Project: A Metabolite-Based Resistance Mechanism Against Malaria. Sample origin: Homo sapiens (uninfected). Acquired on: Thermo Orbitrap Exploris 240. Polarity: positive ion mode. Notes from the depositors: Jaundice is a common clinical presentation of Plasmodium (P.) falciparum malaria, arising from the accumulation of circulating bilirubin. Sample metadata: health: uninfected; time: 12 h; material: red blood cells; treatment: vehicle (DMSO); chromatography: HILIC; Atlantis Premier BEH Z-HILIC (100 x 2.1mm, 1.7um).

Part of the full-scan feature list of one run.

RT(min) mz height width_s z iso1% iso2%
0.18 259.1226 7.1e4 42 - - -
0.21 393.3384 1.2e5 36 - - -
0.44 239.1485 5.1e5 23 - - -
0.70 776.2306 9.7e4 5 - - -
0.72 663.4522 5.5e5 5 1 46 -
0.72 554.1750 3.5e5 5 - - -
0.72 628.1936 2.8e5 4 1 49 40
0.72 707.4898 2.6e5 5 1 55 -
0.72 721.5054 2.3e5 5 1 53 -
0.72 702.2122 1.9e5 4 - - -
0.72 371.1005 9.9e4 4 - - -
0.72 556.1709 8.8e4 5 - - -
0.72 71.9402 7.6e4 4 - - -
0.72 736.5415 7.0e4 4 - - -
0.72 685.4344 6.1e4 4 - - -
0.74 637.4670 6.0e5 5 2 70 -
0.74 593.4409 4.9e5 5 2 66 -
0.74 703.5061 4.1e5 6 2 70 -
0.74 601.4385 4.0e5 6 2 58 -
0.74 623.4515 3.8e5 6 2 60 -
0.74 549.4147 3.4e5 5 2 50 -
0.74 667.4780 3.2e5 6 2 80 -
0.74 645.4646 3.1e5 6 2 97 -
0.74 725.5193 3.0e5 6 2 99 -
0.74 689.4908 2.9e5 6 2 53 -
0.74 408.3675 2.6e5 6 1 35 -
0.74 535.3991 2.5e5 6 2 48 -
0.74 747.5323 2.4e5 5 2 75 -
0.74 711.5032 1.9e5 6 2 70 -
0.74 527.4018 1.9e5 6 2 63 -
0.74 513.3863 1.8e5 5 2 53 -
0.74 769.5452 1.8e5 6 2 85 -
0.74 750.4055 1.6e5 6 1 58 49
0.74 733.5167 1.4e5 6 2 69 -
0.74 491.3730 1.1e5 6 - - -
0.74 755.5298 1.0e5 5 2 78 -
0.74 533.7170 9.3e4 4 - - -
0.74 563.0676 9.1e4 5 3 93 -
0.74 548.3926 8.1e4 6 3 87 -
0.74 813.5709 7.4e4 4 - - -
0.74 448.2896 6.0e4 4 - - -
0.75 571.4277 4.6e5 5 2 62 -
0.75 322.2947 4.4e5 5 - - -
0.75 371.2550 3.7e5 5 1 21 -
0.75 438.3781 3.6e5 7 1 27 -
0.75 579.4253 3.6e5 6 2 65 -
0.75 305.2681 3.3e5 5 - - -
0.75 515.3653 3.0e5 5 2 44 -
0.75 348.3103 2.9e5 5 - - -
0.75 557.4121 2.7e5 6 2 52 -
0.75 355.2812 2.7e5 5 1 27 -
0.75 377.3254 2.2e5 5 - - -
0.75 471.3392 2.1e5 5 2 70 -
0.75 289.2732 2.1e5 5 - - -
0.75 325.2004 2.0e5 5 - - -
0.75 422.3832 1.9e5 5 - - -
0.75 151.0962 1.9e5 7 - - -
0.75 306.2997 1.9e5 5 - - -
0.75 452.3938 1.7e5 6 - - -
0.75 449.3264 1.7e5 8 2 37 -
0.75 433.1987 1.7e5 6 - - -
0.75 505.3891 1.5e5 5 - - -
0.75 392.3365 1.5e5 6 - - -
0.75 556.4407 1.4e5 9 - - -
0.75 625.4308 1.2e5 5 2 43 -
0.75 791.5586 1.2e5 5 2 74 -
0.75 581.4046 1.2e5 6 2 102 -
0.75 603.4175 1.0e5 6 2 54 -
0.75 614.4824 9.5e4 6 - - -
0.75 502.3470 7.6e4 4 - - -
0.75 540.4459 7.2e4 18 - - -
0.75 274.1462 6.5e4 9 - - -
0.75 396.3312 6.5e4 6 - - -
0.75 388.2687 6.1e4 7 - - -
0.75 524.3737 6.0e4 4 - - -
0.77 380.3364 5.8e5 5 1 20 -
0.77 308.2790 5.8e5 5 1 19 -
0.77 424.3625 3.6e5 7 1 25 -
0.77 681.4942 3.5e5 5 2 112 -
0.77 468.3883 2.8e5 7 1 24 -
0.77 559.3915 2.6e5 4 2 43 -
0.77 291.2525 2.5e5 5 - - -
0.77 364.3050 2.3e5 5 - - -
0.77 352.3052 2.1e5 5 - - -
0.77 537.3785 2.1e5 5 2 65 -
0.77 493.3522 1.9e5 5 2 52 -
0.77 512.4145 1.8e5 6 1 23 -
0.77 303.2523 1.8e5 4 - - -
0.77 320.2791 1.8e5 5 - - -
0.77 364.1957 1.7e5 5 - - -
0.77 485.2440 1.7e5 6 - - -
0.77 600.4667 1.7e5 5 - - -
0.77 366.3206 1.6e5 5 - - -
0.77 426.3053 1.6e5 5 - - -
0.77 301.1541 1.6e5 6 - - -
0.77 544.3623 1.4e5 6 - - -
0.77 363.3096 1.3e5 5 - - -
0.77 570.4565 1.2e5 6 - - -
0.77 524.3598 1.2e5 5 - - -
0.77 334.2948 1.2e5 5 - - -
0.77 644.4929 9.4e4 6 - - -
0.77 296.2579 9.2e4 8 - - -
0.77 576.4097 9.1e4 4 - - -
0.77 484.3469 9.0e4 5 - - -
0.77 267.1714 8.7e4 5 - - -
0.77 577.7429 8.7e4 5 - - -
0.77 280.2630 8.6e4 5 - - -
0.77 392.2268 8.4e4 4 - - -
0.77 343.1646 8.1e4 6 - - -
0.77 349.2941 7.9e4 7 - - -
0.77 482.3678 6.8e4 5 - - -
0.77 356.2787 6.7e4 4 - - -
0.77 688.5189 5.9e4 9 - - -
0.78 119.0832 5.4e5 6 1 11 -
0.78 441.2067 4.9e5 6 1 30 -
0.78 457.2372 4.4e5 6 - - -
0.78 119.0852 4.1e5 6 1 14 -
0.78 397.2002 2.9e5 6 1 37 -
0.78 479.1623 2.7e5 6 1 27 -
0.78 500.3780 2.7e5 5 - - -
0.78 171.1376 2.6e5 6 - - -
0.78 502.2790 2.5e5 5 1 31 103
0.78 514.3150 2.5e5 6 1 33 -
0.78 135.0801 2.5e5 6 - - -
0.78 208.0963 2.4e5 5 - - -
0.78 458.2532 2.4e5 4 - - -
0.78 135.0778 2.4e5 5 - - -
0.78 295.1170 2.2e5 6 - - -
0.78 499.2599 2.1e5 6 1 40 -
0.78 482.4042 2.0e5 9 1 46 -
0.78 359.1593 1.2e5 8 - - -
0.78 108.0601 1.2e5 5 - - -
0.78 146.9801 1.2e5 10 - - -
0.78 368.2636 1.1e5 6 - - -
0.78 343.1279 1.1e5 5 - - -
0.78 115.0680 1.0e5 6 - - -
0.78 440.2106 1.0e5 6 - - -
0.78 613.2644 8.9e4 5 - - -
0.78 382.2790 8.1e4 5 - - -
0.78 408.3313 7.1e4 5 - - -
0.78 440.3571 6.7e4 5 - - -
0.78 286.2006 6.2e4 4 - - -
0.80 254.1018 4.8e5 6 - - -
0.80 387.1794 4.1e5 5 - - -
0.80 625.1772 3.7e5 6 1 35 60
0.80 446.2527 3.6e5 6 - - -
0.80 294.2269 3.0e5 6 - - -
0.80 210.1121 2.0e5 4 - - -
0.80 277.2005 1.8e5 5 - - -
0.80 178.0859 1.8e5 4 - - -
0.80 271.1072 1.8e5 5 - - -
0.80 80.0492 1.8e5 4 - - -
0.80 331.1282 1.7e5 7 - - -
0.80 293.1953 1.6e5 4 - - -
0.80 299.1383 1.5e5 6 - - -
0.80 476.2437 1.4e5 6 - - -
0.80 338.2531 1.1e5 7 - - -
0.80 435.2114 1.1e5 6 - - -
0.80 645.2902 8.4e4 6 - - -
0.80 366.2844 7.2e4 6 - - -
0.80 450.2015 6.3e4 6 - - -
0.81 255.1123 2.5e5 7 - - -
0.81 367.2681 1.8e5 5 - - -
0.81 310.2218 1.5e5 8 - - -
0.81 324.2374 1.3e5 5 - - -
0.81 629.1728 1.3e5 6 - - -
0.81 460.2862 1.3e5 6 - - -
0.81 322.2581 1.1e5 6 - - -
0.81 242.2839 7.1e4 4 - - -
0.81 358.2217 6.2e4 5 - - -
0.81 344.2425 6.1e4 4 - - -
0.83 152.0702 3.7e5 6 - - -
0.83 182.1535 2.9e5 4 - - -
0.83 480.2121 2.7e5 6 - - -
0.83 214.1797 2.5e5 5 - - -
0.83 392.2172 2.2e5 5 - - -
0.83 369.1414 1.2e5 6 - - -
0.83 657.2543 1.1e5 6 - - -
0.83 466.1964 1.0e5 6 - - -
0.83 389.1699 1.0e5 8 - - -
0.83 448.1857 9.7e4 4 - - -
0.83 641.2592 9.3e4 6 1 66 -
0.83 361.1748 8.8e4 10 - - -
0.83 227.1273 8.6e4 6 - - -
0.83 370.2790 7.9e4 5 - - -
0.83 599.2482 7.8e4 5 - - -
0.84 184.0964 5.0e5 4 - - -
0.84 375.1542 4.4e5 8 1 25 -
0.84 326.2530 4.1e5 5 1 19 -
0.84 194.0807 3.8e5 7 - - -
0.84 272.1124 3.6e5 6 - - -
0.84 479.2042 3.3e5 6 - - -
0.84 244.1902 3.2e5 5 - - -
0.84 226.1797 2.8e5 5 - - -
0.84 249.1691 2.3e5 4 - - -
0.84 82.0649 2.1e5 7 - - -
0.84 200.1640 1.9e5 6 - - -
0.84 481.2164 1.8e5 5 - - -
0.84 478.1960 1.4e5 6 - - -
0.84 542.2486 1.4e5 6 1 39 -
0.84 354.2842 1.2e5 5 - - -
0.84 317.1490 1.0e5 6 - - -
0.84 510.2226 6.9e4 5 - - -
0.84 436.1858 6.2e4 4 - - -
0.86 296.2425 3.3e5 4 - - -
0.86 377.1699 3.3e5 6 1 22 -
0.86 540.2328 1.9e5 6 - - -
0.86 226.1070 1.6e5 8 - - -
0.86 496.2070 1.4e5 6 - - -
0.86 624.1693 1.4e5 7 - - -
0.86 295.2109 1.3e5 4 - - -
0.86 230.1746 1.2e5 5 - - -
0.86 395.1804 1.1e5 6 - - -
0.86 454.3879 1.1e5 4 - - -
0.86 287.1383 1.0e5 6 - - -
0.86 508.2067 8.7e4 6 - - -
0.86 356.2633 7.9e4 4 - - -
0.86 626.1656 6.4e4 6 - - -
0.87 224.0913 5.8e5 4 - - -
0.87 172.1328 5.6e5 6 - - -
0.87 317.1125 3.7e5 4 - - -
0.87 242.1019 3.0e5 5 - - -
0.87 629.2593 2.7e5 5 - - -
0.87 285.1228 1.7e5 5 - - -
0.87 524.2016 1.5e5 5 - - -
0.87 186.1484 1.3e5 4 - - -
0.87 313.1177 8.8e4 6 - - -
0.87 340.2324 5.9e4 6 - - -
0.87 270.2786 5.8e4 4 - - -
0.89 358.2429 5.5e5 3 - - -
0.89 448.3412 4.6e5 4 - - -
0.89 198.1485 4.3e5 4 - - -
0.89 254.1594 4.2e5 3 - - -
0.89 378.2016 3.3e5 3 - - -
0.89 528.2330 3.0e5 4 1 28 -
0.89 216.1590 2.7e5 3 - - -
0.89 214.2525 2.5e5 3 - - -
0.89 300.2890 2.4e5 4 - - -
0.89 494.1910 2.3e5 5 - - -
0.89 409.1597 2.1e5 6 - - -
0.89 342.2116 2.1e5 5 - - -
0.89 228.1226 1.8e5 3 - - -
0.89 355.1258 1.7e5 4 - - -
0.89 421.1596 1.7e5 4 - - -
0.89 296.2062 1.6e5 3 - - -
0.89 240.0862 1.6e5 7 - - -
0.89 116.1067 1.4e5 8 - - -
0.89 228.1590 1.2e5 5 - - -
0.89 365.1339 9.5e4 5 - - -
0.89 265.1639 8.5e4 5 - - -
0.90 193.1430 5.5e5 3 - - -
0.90 440.3360 5.3e5 4 - - -
0.90 391.1490 5.3e5 4 - - -
0.90 608.3836 5.0e5 3 - - -
0.90 370.2943 4.4e5 4 - - -
0.90 253.1641 3.8e5 3 - - -
0.90 312.2010 3.5e5 3 - - -
0.90 272.2578 3.3e5 6 - - -
0.90 438.3203 3.2e5 4 - - -
0.90 346.3308 2.9e5 4 - - -
0.90 494.4039 2.6e5 5 - - -
0.90 154.0859 2.3e5 7 - - -
0.90 244.1175 2.2e5 3 - - -
0.90 442.3518 2.2e5 3 - - -
0.90 401.2612 2.1e5 5 - - -
0.90 544.2280 2.0e5 3 - - -
0.90 258.2786 1.6e5 4 - - -
0.90 349.1386 1.6e5 7 - - -
0.90 232.1179 1.5e5 4 - - -
0.90 650.4378 1.2e5 6 - - -
0.90 381.1651 1.1e5 4 - - -
0.90 70.0650 6.6e4 34 - - -
0.92 258.0967 6.0e5 4 - - -
0.92 282.1906 5.9e5 6 1 17 -
0.92 188.1277 5.8e5 4 - - -
0.92 347.1230 5.1e5 3 - - -
0.92 319.1281 4.3e5 3 - - -
0.92 186.2212 4.1e5 6 - - -
0.92 316.2111 4.1e5 5 - - -
0.92 363.1542 3.9e5 7 - - -
0.92 328.2323 3.8e5 4 - - -
0.92 125.1071 3.8e5 6 - - -
0.92 508.3747 3.6e5 3 - - -
0.92 202.1797 3.6e5 6 - - -
0.92 214.1070 3.5e5 6 - - -
0.92 139.1227 3.3e5 4 - - -
0.92 494.3597 2.9e5 3 - - -
0.92 223.1536 2.8e5 5 - - -
0.92 122.0962 2.7e5 5 - - -
0.92 302.3047 2.4e5 4 - - -
0.92 552.4011 2.3e5 3 - - -
0.92 379.1492 2.1e5 8 - - -
0.92 200.0913 2.1e5 4 - - -
0.92 230.1018 2.0e5 3 - - -
0.92 228.2317 1.6e5 4 - - -
0.92 594.3751 1.3e5 3 - - -
0.92 222.1483 1.2e5 6 - - -
0.92 168.0651 1.1e5 7 - - -
0.92 304.2112 1.0e5 4 - - -
0.92 244.1538 9.5e4 7 - - -
0.92 186.1133 6.5e4 5 - - -
0.94 190.9790 5.1e5 5 - - -
0.94 184.1440 3.2e5 3 - - -
0.94 192.9758 3.2e5 3 - - -
0.94 167.0125 1.9e5 6 - - -
0.94 149.9525 1.9e5 3 - - -
0.94 202.1418 1.3e5 4 - - -
0.94 151.0349 9.5e4 7 - - -
0.94 275.1096 9.1e4 5 - - -
0.94 146.1536 8.3e4 7 - - -
0.94 168.0685 6.2e4 6 - - -
0.95 185.9830 5.8e5 7 1 5 -
0.95 100.1118 2.9e5 8 - - -
0.95 97.0758 2.8e5 12 - - -
0.95 118.1224 9.7e4 6 - - -
0.95 208.1328 7.9e4 3 - - -
0.95 129.1020 7.3e4 8 - - -
0.95 156.1128 6.9e4 6 - - -
0.95 73.0759 6.6e4 14 - - -
0.97 118.0860 3.2e5 19 - - -
0.97 90.0911 1.4e5 20 - - -
0.97 74.0599 1.0e5 34 - - -
0.97 225.1263 8.5e4 7 - - -
0.97 98.0710 8.0e4 7 - - -
0.97 69.0446 7.2e4 22 - - -
0.97 115.0863 5.8e4 18 - - -
0.98 173.0781 3.4e5 12 1 7 -
0.98 168.1227 1.5e5 16 - - -
0.98 189.0520 1.1e5 12 - - -
0.98 131.1176 9.3e4 18 - - -
0.98 128.0703 7.0e4 16 - - -
1.00 151.0962 4.0e5 14 - - -
1.00 268.1036 6.9e4 20 - - -
1.00 221.1694 6.6e4 7 2 37 -
1.01 150.0546 5.0e5 11 1 9 -
1.01 243.1824 8.8e4 7 2 31 -
1.03 284.1869 1.6e5 11 1 11 -
1.04 79.0210 5.7e5 3 - - -
1.04 80.0492 3.2e5 13 - - -
1.06 196.1539 1.3e5 9 1 10 -
1.07 194.1172 2.8e5 6 - - -
1.07 240.1609 7.7e4 8 - - -
1.07 388.3163 6.5e4 34 1 25 -
1.09 123.0550 3.8e5 9 - - -
1.11 81.0168 2.3e5 4 - - -
1.12 175.0862 3.7e5 6 1 14 -
1.12 128.1431 8.5e4 4 - - -
1.12 146.0598 8.0e4 4 - - -
1.12 220.1176 5.9e4 3 - - -
1.14 232.1539 2.2e5 8 1 12 -
1.14 79.0229 9.1e4 4 - - -
1.14 124.0584 8.3e4 5 - - -
1.15 374.3006 7.1e4 19 1 22 -
1.21 139.1227 1.4e5 15 1 12 -
1.23 375.3210 3.0e5 15 1 22 -
1.23 113.1071 2.5e5 19 - - -
1.25 88.0754 3.2e5 35 - - -
1.25 115.1227 1.6e5 17 - - -
1.25 460.2683 1.1e5 8 1 32 -
1.31 228.2681 1.4e5 17 - - -
1.32 364.3415 1.0e5 34 - - -
1.32 343.3312 9.5e4 25 - - -
1.34 708.5100 4.1e5 20 1 46 12
1.34 625.1772 6.5e4 12 - - -
1.37 315.1334 2.1e5 9 1 21 -
1.37 333.1439 6.0e4 7 - - -
1.38 310.2219 1.1e5 6 - - -
1.38 352.2323 7.9e4 23 - - -
1.40 344.2273 4.3e5 7 1 14 11
1.40 144.9819 2.9e5 9 - - -
1.40 388.2534 2.6e5 12 1 13 14
1.40 432.2795 1.7e5 15 1 24 10
1.40 253.2634 1.3e5 22 - - -
1.40 146.9801 1.3e5 10 - - -
1.40 476.3057 1.2e5 17 1 25 -
1.40 360.3618 1.1e5 24 1 27 -
1.40 520.3315 8.5e4 14 1 26 -
1.40 196.0964 7.0e4 3 - - -
1.41 283.1746 5.4e5 6 1 11 -
1.41 393.1650 4.2e5 4 1 19 -
1.41 328.2324 3.8e5 6 1 14 -
1.41 198.0757 2.6e5 4 - - -
1.41 287.0803 2.3e5 17 1 11 -
1.41 170.1171 1.9e5 3 - - -
1.41 214.2525 9.6e4 9 - - -
1.41 496.4198 8.4e4 133 - - -
1.41 564.3574 6.5e4 18 1 29 -
1.41 181.1696 6.2e4 5 - - -
1.41 326.3774 6.0e4 30 - - -
1.43 654.1312 5.2e5 4 1 37 36
1.43 277.1042 4.3e5 4 - - -
1.43 261.1303 4.2e5 4 - - -
1.43 188.1277 4.1e5 4 - - -
1.43 167.1540 3.7e5 4 - - -
1.43 619.1623 3.2e5 6 1 40 -
1.43 370.2945 1.4e5 4 - - -
1.43 528.2331 1.4e5 4 - - -
1.43 328.2131 9.6e4 5 - - -
1.43 321.1303 9.5e4 5 - - -
1.43 233.1855 9.4e4 4 - - -
